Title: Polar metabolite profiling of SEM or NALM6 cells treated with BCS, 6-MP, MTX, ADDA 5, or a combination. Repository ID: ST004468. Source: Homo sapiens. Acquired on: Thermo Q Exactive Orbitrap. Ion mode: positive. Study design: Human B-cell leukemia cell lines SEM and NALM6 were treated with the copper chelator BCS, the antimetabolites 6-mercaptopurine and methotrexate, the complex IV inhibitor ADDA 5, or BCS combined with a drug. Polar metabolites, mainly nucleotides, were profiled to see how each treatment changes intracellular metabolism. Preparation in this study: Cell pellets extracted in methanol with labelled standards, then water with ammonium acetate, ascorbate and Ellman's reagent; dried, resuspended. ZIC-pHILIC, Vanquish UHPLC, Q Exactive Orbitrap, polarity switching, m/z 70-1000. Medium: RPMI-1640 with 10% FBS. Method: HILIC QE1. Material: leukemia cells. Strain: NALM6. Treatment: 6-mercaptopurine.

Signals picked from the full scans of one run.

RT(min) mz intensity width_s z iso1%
7.72 407.129 1.5e5 18 - -
7.72 279.090 1.3e5 39 - -
7.72 355.067 1.1e5 23 - -
7.72 362.083 1.1e5 8 - -
7.72 412.389 1.1e5 15 - -
7.72 350.156 1.0e5 26 - -
7.72 180.076 8.4e4 15 - -
7.72 267.083 7.7e4 27 - -
7.72 244.081 7.2e4 18 - -
7.72 363.103 5.7e4 10 - -
7.75 123.079 6.8e5 13 - -
7.75 367.038 5.1e5 13 - -
7.75 124.050 3.6e5 27 - -
7.75 113.034 3.0e5 18 - -
7.75 419.081 2.5e5 23 - -
7.75 276.090 2.1e5 24 - -
7.75 390.059 1.4e5 19 - -
7.75 213.098 1.4e5 98 - -
7.75 349.073 1.3e5 13 - -
7.75 352.123 1.2e5 19 - -
7.75 290.240 1.2e5 71 - -
7.75 353.118 1.1e5 24 - -
7.75 732.551 9.3e4 13 - -
7.75 323.108 8.3e4 11 - -
7.78 433.107 2.7e5 23 - -
7.78 249.118 1.6e5 13 - -
7.78 223.092 1.6e5 21 - -
7.78 417.113 1.4e5 19 - -
7.78 410.373 1.2e5 16 - -
7.78 251.185 9.6e4 19 - -
7.78 157.133 9.5e4 26 - -
7.78 272.076 9.3e4 11 - -
7.78 85.076 8.0e4 16 - -
7.78 344.058 7.7e4 15 - -
7.83 163.097 1.2e5 21 - -
7.86 518.256 4.6e5 23 1 33
7.86 461.357 2.3e5 23 - -
7.86 205.191 1.9e5 24 - -
7.86 391.134 1.4e5 27 - -
7.86 207.097 1.4e5 47 - -
7.86 179.081 1.3e5 23 - -
7.86 337.135 1.1e5 11 - -
7.86 734.567 1.1e5 24 - -
7.86 338.156 1.0e5 11 - -
7.86 379.086 9.9e4 26 - -
7.88 139.123 6.6e5 24 - -
7.88 706.009 4.2e5 13 1 41
7.88 130.044 2.8e5 5 - -
7.88 435.219 2.6e5 24 - -
7.88 686.097 2.2e5 11 - -
7.88 73.790 2.2e5 10 - -
7.88 438.220 2.2e5 26 1 34
7.88 191.040 1.9e5 10 - -
7.88 386.162 1.6e5 23 - -
7.88 370.167 1.5e5 24 - -
7.88 411.049 1.3e5 10 - -
7.88 354.227 1.2e5 23 - -
7.88 582.988 1.2e5 8 - -
7.88 542.067 1.2e5 6 - -
7.88 378.169 1.1e5 18 - -
7.88 294.115 1.1e5 27 - -
7.88 239.148 1.1e5 23 - -
7.88 115.123 1.0e5 21 - -
7.88 362.156 1.0e5 18 - -
7.88 330.336 9.5e4 21 - -
7.88 789.617 8.9e4 16 - -
7.88 202.118 7.9e4 21 - -
7.88 456.070 7.8e4 18 - -
7.91 164.066 7.7e4 13 - -
7.94 147.070 5.4e5 29 - -
7.94 110.027 5.1e5 19 - -
7.94 169.058 5.0e5 11 - -
7.94 183.040 2.0e5 27 - -
7.94 169.985 1.9e5 11 - -
7.94 314.134 1.3e5 16 - -
7.94 267.118 1.2e5 19 - -
7.94 151.049 1.0e5 32 - -
7.94 106.086 8.9e4 8 - -
7.94 312.092 8.0e4 15 - -
7.94 521.195 5.8e4 13 - -
7.96 130.045 4.2e5 23 - -
7.96 789.129 1.9e5 10 - -
7.96 108.011 1.8e5 14 - -
7.96 73.789 1.5e5 11 - -
7.96 437.091 1.5e5 19 - -
7.96 184.180 1.3e5 32 - -
7.96 412.098 1.3e5 21 - -
7.96 130.089 1.3e5 19 - -
7.96 403.118 1.1e5 19 - -
7.96 169.097 1.1e5 35 - -
7.96 203.061 1.0e5 10 - -
7.96 283.078 9.9e4 35 - -
7.96 548.227 9.7e4 31 - -
7.96 163.071 8.8e4 13 - -
7.96 139.119 8.4e4 21 - -
7.96 132.056 6.0e4 10 - -
8.02 130.044 3.6e5 13 - -
8.02 127.025 2.9e5 18 - -
8.05 133.060 5.0e5 6 - -
8.05 165.113 1.1e5 27 - -
8.05 196.006 7.3e4 21 - -
8.10 251.036 5.0e5 15 - -
8.10 128.017 4.9e5 23 - -
8.10 148.003 4.3e5 15 - -
8.10 167.048 3.7e5 18 - -
8.10 219.061 2.9e5 19 - -
8.10 201.050 2.8e5 27 - -
8.10 190.071 2.4e5 23 - -
8.10 143.048 1.4e5 23 - -
8.10 122.084 1.4e5 16 - -
8.10 127.021 1.2e5 6 - -
8.10 121.069 1.2e5 10 - -
8.13 130.055 5.3e5 11 - -
8.13 147.068 3.5e5 18 - -
8.13 243.097 3.2e5 14 - -
8.13 476.069 1.7e5 11 - -
8.13 147.091 1.6e5 45 - -
8.13 274.055 1.2e5 21 - -
8.18 192.050 6.4e5 19 - -
8.18 363.114 4.9e5 10 - -
8.18 276.071 4.7e5 23 - -
8.18 234.060 4.4e5 14 - -
8.18 351.043 4.2e5 10 - -
8.18 124.123 3.9e5 19 - -
8.18 386.092 3.8e5 14 - -
8.18 389.011 3.2e5 21 - -
8.18 146.980 3.1e5 19 - -
8.18 384.076 2.8e5 13 - -
8.18 216.050 2.4e5 43 - -
8.18 370.097 2.4e5 14 - -
8.18 382.042 1.6e5 16 - -
8.18 200.055 1.6e5 23 - -
8.18 395.027 1.6e5 13 - -
8.18 363.102 1.5e5 23 - -
8.18 292.066 1.3e5 18 - -
8.18 217.090 1.1e5 11 - -
8.18 190.034 1.1e5 13 - -
8.18 290.240 1.1e5 10 - -
8.18 296.051 1.1e5 18 - -
8.18 301.113 1.0e5 10 - -
8.21 322.076 6.9e5 35 - -
8.21 209.076 6.9e5 13 - -
8.21 383.038 6.6e5 13 - -
8.21 361.182 5.9e5 14 - -
8.21 194.066 5.7e5 19 - -
8.21 378.083 4.3e5 18 - -
8.21 266.086 4.3e5 21 - -
8.21 360.060 3.8e5 14 - -
8.21 381.113 3.7e5 19 - -
8.21 364.123 3.3e5 26 - -
8.21 344.072 3.2e5 18 - -
8.21 265.102 3.0e5 43 - -
8.21 394.078 3.0e5 19 - -
8.21 272.087 2.5e5 16 - -
8.21 258.060 2.4e5 19 - -
8.21 463.119 2.3e5 21 - -
8.21 352.087 2.1e5 14 - -
8.21 311.050 2.1e5 11 - -
8.21 238.091 1.9e5 19 - -
8.21 267.061 1.8e5 11 - -
8.21 113.023 1.8e5 21 - -
8.21 786.598 1.8e5 34 - -
8.21 375.040 1.7e5 18 - -
8.21 215.102 1.6e5 24 - -
8.21 332.097 1.6e5 18 - -
8.21 312.003 1.6e5 14 - -
8.21 376.134 1.5e5 10 - -
8.21 377.086 1.4e5 16 - -
8.21 377.028 1.3e5 11 - -
8.21 136.112 1.3e5 84 - -
8.21 187.071 1.2e5 29 - -
8.21 223.092 1.2e5 16 - -
8.21 394.145 1.2e5 13 - -
8.21 337.030 1.2e5 11 - -
8.21 322.095 1.2e5 10 - -
8.21 400.071 1.1e5 13 - -
8.21 208.081 9.3e4 16 - -
8.21 365.105 9.2e4 6 - -
8.23 202.108 7.1e5 24 - -
8.23 137.082 6.2e5 24 - -
8.23 161.082 5.1e5 10 - -
8.23 79.021 3.8e5 32 - -
8.23 139.074 3.5e5 6 - -
8.23 82.052 3.4e5 11 - -
8.23 197.103 3.3e5 26 - -
8.23 197.055 3.1e5 18 - -
8.23 101.066 2.8e5 23 - -
8.23 366.066 2.1e5 14 - -
8.23 152.016 1.7e5 39 - -
8.23 170.044 1.5e5 29 - -
8.23 135.080 1.4e5 29 - -
8.23 100.039 1.3e5 35 - -
8.23 131.085 1.1e5 43 - -
8.23 97.039 1.1e5 56 - -
8.23 168.068 1.1e5 40 - -
8.23 159.028 9.7e4 14 - -
8.26 291.082 5.7e5 19 - -
8.26 339.103 5.7e5 24 - -
8.26 483.108 5.6e5 10 - -
8.26 230.065 4.6e5 23 - -
8.26 136.039 4.5e5 31 - -
8.26 129.018 4.3e5 16 - -
8.26 174.039 3.6e5 23 - -
8.26 95.013 3.3e5 18 - -
8.26 126.066 2.4e5 31 - -
8.26 323.108 2.2e5 18 - -
8.26 308.097 1.7e5 27 - -
8.26 391.047 1.5e5 14 - -
8.26 224.076 1.3e5 24 - -
8.26 434.092 1.2e5 11 - -
8.26 233.065 1.2e5 14 - -
8.26 151.086 1.1e5 66 - -
8.26 262.103 9.7e4 11 - -
8.26 274.091 7.9e4 18 - -
8.29 215.066 5.7e5 19 - -
8.29 219.097 5.4e5 19 - -
8.29 201.086 5.4e5 14 - -
8.29 149.082 3.9e5 29 - -
8.29 173.092 3.8e5 14 - -
8.29 143.081 2.4e5 24 - -
8.29 107.060 2.4e5 19 - -
8.29 248.095 2.1e5 19 - -
8.29 124.100 2.0e5 39 - -
8.29 176.055 1.9e5 40 - -
8.29 289.055 1.5e5 16 - -
8.29 157.097 1.3e5 24 - -
8.29 188.055 1.3e5 29 - -
8.29 110.071 1.0e5 10 - -
8.31 154.080 1.1e5 23 - -
8.34 277.102 4.9e5 18 - -
8.34 303.082 4.0e5 16 - -
8.34 274.103 3.8e5 35 - -
8.34 157.060 3.8e5 23 - -
8.34 229.081 3.5e5 13 - -
8.34 259.092 3.5e5 34 - -
8.34 178.071 2.6e5 18 - -
8.34 73.076 2.4e5 16 - -
8.34 340.087 2.2e5 34 - -
8.34 231.061 2.2e5 35 - -
8.34 159.076 2.2e5 21 - -
8.34 287.087 1.8e5 40 - -
8.34 261.071 1.2e5 10 - -
8.37 104.070 6.7e5 21 - -
8.37 158.154 6.7e5 16 - -
8.37 153.065 5.8e5 8 - -
8.37 552.099 5.5e5 6 - -
8.37 290.097 5.4e5 13 - -
8.37 165.087 4.6e5 16 - -
8.37 396.113 4.6e5 8 - -
8.37 324.092 4.4e5 16 - -
8.37 181.014 4.3e5 11 - -
8.37 227.066 4.2e5 16 - -
8.37 334.076 4.2e5 6 - -
8.37 156.011 4.1e5 19 - -
8.37 349.087 3.9e5 8 - -
8.37 249.071 3.9e5 10 - -
8.37 332.060 3.8e5 10 - -
8.37 153.011 3.8e5 19 - -
8.37 304.065 3.5e5 19 - -
8.37 288.071 3.3e5 27 - -
8.37 333.044 3.0e5 26 - -
8.37 365.997 3.0e5 23 - -
8.37 236.076 2.9e5 27 - -
8.37 370.086 2.8e5 19 - -
8.37 542.098 2.8e5 14 - -
8.37 127.050 2.6e5 29 - -
8.37 151.050 2.5e5 16 - -
8.37 377.118 2.4e5 27 - -
8.37 393.102 2.4e5 18 - -
8.37 86.060 2.4e5 19 - -
8.37 250.055 2.2e5 14 - -
8.37 343.113 2.1e5 29 - -
8.37 359.108 2.1e5 37 - -
8.37 415.097 2.0e5 24 - -
8.37 338.071 2.0e5 27 - -
8.37 316.065 2.0e5 26 - -
8.37 199.071 1.9e5 26 - -
8.37 431.092 1.8e5 29 - -
8.37 167.981 1.8e5 19 - -
8.37 209.055 1.7e5 32 - -
8.37 161.071 1.4e5 31 - -
8.37 335.108 1.4e5 32 - -
8.37 390.102 1.4e5 35 - -
8.37 272.076 1.4e5 16 - -
8.37 317.097 1.4e5 23 - -
8.37 87.044 1.3e5 10 - -
8.37 423.124 1.3e5 8 - -
8.37 227.102 1.3e5 18 - -
8.37 137.034 1.2e5 13 - -
8.37 286.055 1.2e5 11 - -
8.42 498.108 6.2e5 18 - -
8.42 148.068 5.9e5 8 - -
8.42 119.060 2.9e5 19 - -
8.42 120.068 2.8e5 16 - -
8.42 163.050 2.6e5 34 - -
8.42 166.049 2.0e5 34 - -
8.42 181.990 1.9e5 32 - -
8.42 292.113 1.7e5 26 - -
8.42 122.060 1.4e5 13 - -
8.42 112.087 1.4e5 11 - -
8.45 184.080 6.4e5 10 - -
8.45 148.108 4.6e5 11 - -
8.45 184.084 3.4e5 8 - -
8.45 148.011 3.0e5 13 - -
8.45 184.006 2.4e5 16 - -
8.47 124.999 7.3e5 16 - -
8.47 131.034 5.3e5 13 - -
8.47 338.119 4.4e5 11 - -
8.47 195.135 3.5e5 26 - -
8.47 172.060 3.2e5 24 - -
8.47 130.054 3.0e5 8 - -
8.47 85.028 3.0e5 14 - -
8.47 198.052 2.9e5 15 - -
8.47 131.047 2.8e5 14 - -
8.47 102.091 2.5e5 19 - -
8.47 115.050 2.4e5 42 - -
8.47 232.092 2.4e5 19 - -
8.47 222.029 2.3e5 14 - -
8.47 156.065 2.1e5 37 - -
8.47 252.107 1.9e5 29 - -
8.47 86.096 1.7e5 18 - -
8.47 179.027 1.5e5 32 - -
8.47 389.119 1.4e5 18 - -
8.50 257.076 6.6e5 29 - -
8.50 185.070 6.5e5 14 - -
8.50 584.054 6.2e5 8 - -
8.50 391.097 5.4e5 16 - -
8.50 181.060 4.7e5 18 - -
8.50 302.098 3.8e5 18 - -
8.50 110.057 3.8e5 13 - -
8.50 130.055 3.7e5 10 - -
8.50 147.055 3.4e5 16 - -
8.50 80.049 3.2e5 14 - -
8.50 238.044 3.0e5 11 - -
8.50 148.013 3.0e5 10 - -
8.50 184.007 2.9e5 8 - -
8.50 120.044 2.8e5 32 - -
8.50 148.109 2.7e5 13 - -
8.50 193.060 2.6e5 34 - -
8.50 211.071 2.6e5 19 - -
8.50 122.006 2.5e5 18 - -
8.50 135.055 2.5e5 19 - -
8.50 537.040 2.2e5 32 - -
8.50 118.065 2.2e5 11 - -
8.50 140.070 2.1e5 8 - -
8.50 124.039 2.0e5 23 - -
8.50 788.613 1.9e5 18 - -
8.50 184.141 1.9e5 15 - -
8.50 150.076 1.9e5 11 - -
8.50 225.087 1.9e5 18 - -
8.50 315.081 1.9e5 13 - -
8.50 246.060 1.9e5 42 - -
8.50 421.108 1.8e5 35 - -
8.50 433.107 1.7e5 13 - -
8.50 166.026 1.7e5 16 - -
8.50 205.060 1.7e5 21 - -
8.50 246.108 1.6e5 23 - -
8.50 189.065 1.6e5 21 - -
8.50 223.071 1.5e5 31 - -
8.50 244.081 1.5e5 50 - -
8.50 376.087 1.5e5 11 - -
8.50 361.124 1.4e5 24 - -
8.50 270.060 1.4e5 31 - -
8.50 113.034 1.4e5 26 - -
8.50 399.129 1.3e5 10 - -
8.50 152.082 1.3e5 13 - -
8.50 181.097 1.3e5 18 - -
8.50 91.724 1.3e5 60 - -
8.50 378.102 1.2e5 42 - -
8.50 233.065 1.2e5 11 - -
8.50 407.129 1.1e5 16 - -
8.50 121.076 1.1e5 10 - -
8.53 409.108 5.2e5 10 - -
8.53 124.124 3.1e5 27 - -
8.53 165.065 2.6e5 27 - -
8.56 184.062 6.0e5 13 - -
8.56 278.122 2.5e5 10 - -
8.56 189.087 2.1e5 35 - -
8.56 289.055 1.7e5 11 - -
8.56 214.090 1.5e5 13 - -
8.56 179.081 1.5e5 50 - -
8.56 403.097 1.4e5 6 - -
8.56 89.071 1.3e5 13 - -
8.56 143.056 1.3e5 13 - -
8.56 117.066 1.2e5 21 - -
8.56 175.071 1.0e5 63 - -
8.58 118.061 6.1e5 15 - -
8.58 220.081 6.0e5 18 - -
8.58 365.118 2.0e5 23 - -
8.58 160.060 2.0e5 50 - -
8.58 126.055 1.9e5 56 - -
8.58 152.034 1.9e5 74 - -
8.58 154.061 1.5e5 18 - -
8.58 285.070 1.5e5 39 - -
8.58 347.108 9.8e4 10 - -
8.58 180.050 8.1e4 13 - -
8.61 350.071 6.5e5 18 - -
8.61 242.126 1.4e5 16 - -
8.64 120.102 4.9e5 13 - -
8.64 96.044 3.9e5 19 - -
